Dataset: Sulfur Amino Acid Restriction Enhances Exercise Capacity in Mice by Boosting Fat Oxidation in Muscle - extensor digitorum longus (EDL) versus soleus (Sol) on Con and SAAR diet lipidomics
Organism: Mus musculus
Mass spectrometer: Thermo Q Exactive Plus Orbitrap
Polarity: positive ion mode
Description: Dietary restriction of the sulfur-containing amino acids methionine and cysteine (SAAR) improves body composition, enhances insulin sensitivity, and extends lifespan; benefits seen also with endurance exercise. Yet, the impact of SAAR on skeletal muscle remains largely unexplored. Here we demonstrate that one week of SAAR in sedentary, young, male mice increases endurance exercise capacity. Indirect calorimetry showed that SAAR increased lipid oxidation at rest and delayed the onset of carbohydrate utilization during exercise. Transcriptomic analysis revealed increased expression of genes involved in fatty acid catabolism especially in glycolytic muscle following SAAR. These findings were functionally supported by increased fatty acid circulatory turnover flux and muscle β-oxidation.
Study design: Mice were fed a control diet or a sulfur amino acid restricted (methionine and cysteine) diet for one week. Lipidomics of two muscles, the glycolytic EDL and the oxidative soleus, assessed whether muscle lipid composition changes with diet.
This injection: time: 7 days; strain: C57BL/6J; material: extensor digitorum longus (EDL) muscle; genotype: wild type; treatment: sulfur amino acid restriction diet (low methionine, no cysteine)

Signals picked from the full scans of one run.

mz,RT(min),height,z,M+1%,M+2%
969.443,7.19,7.0e5,-,-,-
309.242,7.19,6.9e5,-,-,-
926.424,7.19,6.7e5,-,-,-
990.952,7.19,6.6e5,-,-,-
947.683,7.19,5.7e5,2,73,-
267.174,7.21,1.5e6,-,-,-
343.190,7.21,1.3e6,1,24,-
305.211,7.21,1.1e6,-,-,-
365.268,7.21,6.7e5,-,-,-
363.206,7.21,6.6e5,-,-,-
969.192,7.21,5.5e5,2,122,-
947.933,7.21,5.4e5,-,-,-
990.701,7.21,4.9e5,2,82,-
886.465,7.21,3.6e5,-,-,-
844.573,7.21,3.2e5,2,80,-
867.088,7.21,3.1e5,-,-,-
361.191,7.21,3.0e5,-,-,-
465.246,7.21,3.0e5,-,-,-
285.185,7.24,1.5e6,1,21,-
283.169,7.24,1.3e6,-,-,-
878.736,7.24,7.4e5,3,81,-
341.268,7.24,4.1e5,-,-,-
357.203,7.24,3.7e5,-,-,-
822.560,7.24,3.5e5,-,-,-
493.284,7.26,1.5e6,-,-,-
484.254,7.26,1.2e6,1,23,-
935.760,7.26,7.8e5,3,146,-
414.321,7.26,7.2e5,-,-,-
907.081,7.26,6.4e5,3,133,-
850.057,7.26,4.9e5,-,-,-
384.253,7.26,4.1e5,-,-,-
800.548,7.26,2.9e5,-,-,-
821.044,7.26,2.9e5,3,136,-
558.421,7.26,2.6e5,-,-,-
486.306,7.26,2.5e5,-,-,-
674.447,7.26,2.3e5,-,-,-
408.311,7.26,2.3e5,-,-,-
313.216,7.28,1.4e6,1,23,-
253.180,7.28,1.3e6,-,-,-
964.773,7.28,1.2e6,3,90,-
269.165,7.28,7.5e5,-,-,-
333.334,7.28,7.2e5,-,-,-
993.118,7.28,5.0e5,3,165,-
406.280,7.28,3.0e5,-,-,-
344.279,7.28,2.8e5,-,-,-
604.406,7.28,2.7e5,-,-,-
588.411,7.28,2.7e5,-,-,-
562.395,7.28,2.5e5,-,-,-
440.337,7.31,8.8e5,-,-,-
848.631,7.31,6.2e5,1,47,-
994.121,7.31,5.2e5,-,-,-
724.450,7.31,3.0e5,-,-,-
514.395,7.31,2.7e5,-,-,-
532.385,7.31,2.5e5,-,-,-
517.321,7.31,2.4e5,-,-,-
307.227,7.33,1.4e6,-,-,-
423.214,7.33,1.1e6,1,23,-
363.170,7.33,1.1e6,-,-,-
353.268,7.33,7.9e5,-,-,-
281.190,7.33,7.2e5,-,-,-
900.162,7.33,6.5e5,2,69,-
484.363,7.33,6.4e5,-,-,-
878.653,7.33,4.8e5,2,85,-
857.144,7.33,4.6e5,-,-,-
332.243,7.33,4.6e5,-,-,-
498.379,7.33,4.6e5,-,-,-
512.416,7.33,3.7e5,-,-,-
542.405,7.33,3.6e5,-,-,-
327.253,7.33,3.6e5,-,-,-
411.274,7.33,3.4e5,-,-,-
411.310,7.33,3.3e5,-,-,-
556.442,7.33,3.3e5,-,-,-
462.269,7.33,2.9e5,-,-,-
570.400,7.33,2.9e5,-,-,-
626.375,7.33,2.8e5,-,-,-
409.295,7.33,2.7e5,-,-,-
452.337,7.33,2.7e5,-,-,-
466.389,7.33,2.7e5,-,-,-
554.405,7.33,2.5e5,-,-,-
540.353,7.33,2.3e5,-,-,-
598.432,7.33,2.1e5,-,-,-
382.295,7.35,1.5e6,1,23,-
251.164,7.35,1.5e6,1,16,-
367.284,7.35,1.2e6,1,26,-
361.235,7.35,1.0e6,-,-,-
438.358,7.35,9.1e5,-,-,-
381.300,7.35,8.4e5,-,-,-
943.431,7.35,7.5e5,-,-,-
426.357,7.35,7.1e5,-,-,-
943.181,7.35,7.0e5,2,64,-
440.373,7.35,6.8e5,-,-,-
422.275,7.35,6.2e5,-,-,-
900.413,7.35,5.9e5,-,-,-
431.243,7.35,5.9e5,-,-,-
379.284,7.35,5.3e5,-,-,-
468.390,7.35,4.0e5,-,-,-
812.428,7.35,3.9e5,-,-,-
660.353,7.35,3.9e5,-,-,-
470.369,7.35,3.6e5,-,-,-
349.274,7.35,3.3e5,-,-,-
341.175,7.35,3.2e5,-,-,-
380.316,7.35,3.2e5,-,-,-
943.933,7.35,3.1e5,-,-,-
496.363,7.35,2.9e5,-,-,-
510.379,7.35,2.7e5,-,-,-
343.224,7.35,2.5e5,-,-,-
572.416,7.35,2.4e5,-,-,-
586.432,7.35,2.4e5,-,-,-
410.326,7.38,1.6e6,1,27,-
339.253,7.38,1.5e6,1,21,-
416.337,7.38,1.1e6,-,-,-
394.331,7.38,1.0e6,-,-,-
408.347,7.38,8.3e5,-,-,-
261.148,7.38,8.1e5,-,-,-
695.450,7.38,7.4e5,1,49,-
424.342,7.38,6.9e5,-,-,-
964.690,7.38,6.3e5,2,82,-
986.450,7.38,6.1e5,-,-,-
420.347,7.38,5.2e5,-,-,-
369.300,7.38,3.8e5,-,-,-
422.363,7.38,3.1e5,-,-,-
614.426,7.38,2.8e5,-,-,-
253.143,7.38,2.7e5,-,-,-
704.516,7.38,2.5e5,-,-,-
380.337,7.38,2.4e5,-,-,-
534.364,7.38,2.3e5,-,-,-
524.395,7.38,2.3e5,-,-,-
648.432,7.38,2.2e5,-,-,-
454.389,7.40,1.2e6,1,26,-
356.279,7.40,6.3e5,-,-,-
448.269,7.40,6.2e5,-,-,-
906.673,7.40,4.9e5,1,52,-
486.379,7.40,4.4e5,-,-,-
424.363,7.40,2.9e5,-,-,-
556.421,7.40,2.7e5,-,-,-
678.442,7.40,2.0e5,-,-,-
422.326,7.42,1.4e6,-,-,-
311.258,7.42,6.7e5,-,-,-
309.279,7.42,6.3e5,-,-,-
275.237,7.42,6.1e5,-,-,-
377.266,7.42,5.8e5,-,-,-
428.373,7.42,5.7e5,-,-,-
504.353,7.42,4.8e5,-,-,-
279.196,7.42,4.3e5,-,-,-
319.284,7.42,3.5e5,-,-,-
445.223,7.42,3.5e5,-,-,-
423.241,7.42,3.4e5,-,-,-
426.342,7.42,3.2e5,-,-,-
393.300,7.42,3.1e5,-,-,-
660.489,7.42,3.1e5,-,-,-
282.279,7.42,3.1e5,-,-,-
964.841,7.42,2.8e5,-,-,-
423.310,7.42,2.8e5,-,-,-
385.237,7.42,2.7e5,-,-,-
438.321,7.42,2.3e5,-,-,-
336.311,7.42,2.1e5,-,-,-
329.175,7.45,8.0e5,-,-,-
309.326,7.45,7.4e5,-,-,-
255.232,7.45,6.9e5,-,-,-
291.268,7.45,6.6e5,-,-,-
472.363,7.45,5.2e5,-,-,-
446.326,7.45,4.0e5,-,-,-
322.238,7.45,3.9e5,-,-,-
752.515,7.45,3.5e5,-,-,-
496.399,7.45,3.4e5,-,-,-
382.316,7.45,3.2e5,-,-,-
363.251,7.45,2.5e5,-,-,-
365.289,7.45,1.9e5,-,-,-
446.347,7.45,1.9e5,-,-,-
287.200,7.47,1.6e6,1,22,-
376.284,7.47,6.9e5,-,-,-
392.316,7.47,6.7e5,-,-,-
406.331,7.47,5.3e5,-,-,-
350.269,7.47,4.9e5,-,-,-
616.463,7.47,4.6e5,-,-,-
364.284,7.47,4.1e5,-,-,-
295.310,7.47,3.3e5,-,-,-
510.415,7.47,3.1e5,-,-,-
307.263,7.49,1.3e6,1,22,-
371.327,7.49,1.2e6,-,-,-
358.295,7.49,1.2e6,1,19,-
403.201,7.49,4.7e5,-,-,-
708.489,7.49,4.5e5,-,-,-
423.330,7.49,3.2e5,-,-,-
268.263,7.49,2.7e5,-,-,-
602.427,7.49,2.3e5,-,-,-
275.164,7.52,1.8e6,1,19,-
376.233,7.52,1.3e6,-,-,-
267.174,7.52,1.3e6,1,17,-
269.190,7.52,1.1e6,1,19,-
313.180,7.52,1.1e6,1,25,-
338.232,7.52,1.1e6,-,-,-
366.264,7.52,1.0e6,-,-,-
323.258,7.52,8.7e5,-,-,-
284.177,7.52,6.0e5,-,-,-
572.437,7.52,5.6e5,-,-,-
380.279,7.52,4.2e5,-,-,-
259.205,7.52,4.0e5,-,-,-
257.154,7.52,3.6e5,-,-,-
964.714,7.52,3.4e5,1,52,-
